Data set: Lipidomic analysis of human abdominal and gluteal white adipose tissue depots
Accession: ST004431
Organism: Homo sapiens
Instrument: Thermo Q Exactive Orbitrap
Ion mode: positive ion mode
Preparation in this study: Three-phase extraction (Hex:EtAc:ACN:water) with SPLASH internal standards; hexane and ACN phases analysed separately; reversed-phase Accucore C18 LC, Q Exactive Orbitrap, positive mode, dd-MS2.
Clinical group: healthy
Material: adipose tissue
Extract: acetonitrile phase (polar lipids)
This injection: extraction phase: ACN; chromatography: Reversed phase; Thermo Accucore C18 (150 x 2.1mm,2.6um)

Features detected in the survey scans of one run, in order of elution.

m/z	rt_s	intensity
624.736	1984	2.1e4
322.934	1984	2.0e4
476.849	1987	8.6e4
408.861	1987	7.9e4
482.806	1987	4.8e4
634.758	1987	3.8e4
659.920	1987	2.8e4
630.067	1987	2.8e4
562.717	1987	2.7e4
590.828	1987	2.3e4
416.815	1987	2.0e4
334.916	1990	1.3e5
402.904	1990	1.2e5
420.785	1990	6.6e4
566.770	1990	4.7e4
414.817	1990	4.3e4
674.792	1990	3.4e4
744.069	1990	3.2e4
540.735	1990	3.0e4
420.902	1990	3.0e4
659.752	1990	3.0e4
341.862	1990	3.0e4
522.840	1990	2.8e4
442.766	1990	2.4e4
668.837	1990	2.3e4
394.974	1990	2.1e4
488.773	1990	2.1e4
666.923	1990	2.1e4
703.577	1990	2.0e4
496.772	1990	1.9e4
640.715	1990	1.9e4
748.737	1990	1.8e4
358.883	1992	3.0e4
637.405	1992	2.7e4
752.875	1992	2.6e4
752.674	1992	2.5e4
518.753	1992	2.5e4
804.755	1992	1.9e4
319.056	1992	1.9e4
381.900	1995	4.1e4
600.850	1995	3.3e4
279.033	1995	3.1e4
360.894	1995	2.8e4
680.748	1995	2.4e4
379.938	1995	2.4e4
458.861	1995	2.2e4
440.811	1995	2.2e4
430.794	1998	9.8e4
326.986	1998	5.5e4
498.782	1998	5.4e4
538.819	1998	5.0e4
313.911	1998	3.8e4
400.930	1998	3.6e4
357.956	1998	3.5e4
612.759	1998	2.9e4
628.740	1998	2.9e4
371.866	1998	2.1e4
354.938	1998	2.1e4
463.891	1998	2.1e4
351.987	1998	2.0e4
307.955	2000	5.3e4
532.862	2000	5.0e4
608.556	2000	3.2e4
266.928	2000	3.2e4
316.930	2000	2.8e4
373.969	2000	2.6e4
376.821	2000	2.5e4
260.002	2000	1.9e4
284.939	2003	4.1e4
280.994	2003	2.9e4
668.776	2003	2.7e4
340.874	2003	2.4e4
600.716	2003	2.1e4
288.182	2003	2.0e4
332.942	2003	1.9e4
443.871	2003	1.9e4
736.763	2003	1.7e4
346.011	2003	1.6e4
464.875	2006	7.7e4
300.025	2006	5.4e4
530.889	2006	2.6e4
335.034	2006	2.3e4
436.880	2006	2.3e4
758.759	2006	2.0e4
414.897	2006	1.9e4
292.943	2009	4.0e4
456.945	2009	3.5e4
417.848	2009	2.8e4
652.247	2009	2.4e4
437.914	2009	2.1e4
348.933	2011	3.4e4
600.788	2011	2.3e4
667.090	2014	2.7e4
370.916	2014	2.7e4
594.833	2014	2.4e4
519.905	2014	1.8e4
278.854	2014	1.6e4
684.754	2017	2.8e4
315.909	2017	2.5e4
264.967	2017	2.2e4
504.819	2017	1.9e4
486.809	2020	3.4e4
459.848	2020	2.6e4
616.767	2020	2.5e4
542.824	2020	2.3e4
292.987	2020	2.2e4
761.479	2020	2.0e4
746.785	2020	2.0e4
527.835	2022	2.6e4
436.930	2022	2.3e4
447.785	2022	2.1e4
358.260	2022	1.9e4
290.270	2022	1.5e4
610.811	2025	3.4e4
445.961	2025	2.3e4
286.202	2025	1.7e4
300.182	2025	1.6e4
557.369	2025	1.5e4
546.866	2028	2.6e4
496.824	2028	2.2e4
540.910	2028	2.2e4
261.222	2028	1.7e4
376.872	2031	2.5e4
652.581	2031	2.4e4
384.297	2031	2.0e4
271.116	2031	1.6e4
295.191	2031	1.6e4
484.896	2033	2.4e4
325.918	2033	2.3e4
678.798	2036	2.9e4
347.900	2036	2.8e4
306.873	2036	2.2e4
645.244	2036	2.0e4
298.202	2036	2.0e4
448.365	2036	1.6e4
360.152	2036	1.4e4
515.772	2039	1.6e4
752.874	2042	2.3e4
752.742	2042	2.2e4
615.893	2042	2.1e4
654.569	2042	1.8e4
313.201	2044	2.3e4
470.823	2044	2.3e4
637.404	2044	2.2e4
358.296	2044	1.7e4
484.346	2047	2.1e4
253.165	2047	1.9e4
284.223	2050	2.3e4
552.396	2050	1.8e4
272.231	2050	1.8e4
639.774	2050	1.7e4
402.235	2052	1.7e4
593.377	2055	2.9e4
359.953	2055	2.0e4
384.297	2058	1.9e4
818.576	2058	1.9e4
346.223	2058	1.8e4
346.010	2058	1.5e4
752.801	2061	1.8e4
332.207	2061	1.8e4
343.249	2063	1.9e4
599.382	2063	1.9e4
401.177	2063	1.8e4
314.278	2066	2.0e4
374.255	2066	2.0e4
337.236	2066	1.6e4
311.259	2066	1.6e4
564.813	2069	1.8e4
314.197	2071	1.8e4
344.280	2071	1.5e4
630.401	2074	2.4e4
726.258	2077	2.3e4
440.318	2077	2.1e4
337.275	2077	1.7e4
346.010	2082	1.7e4
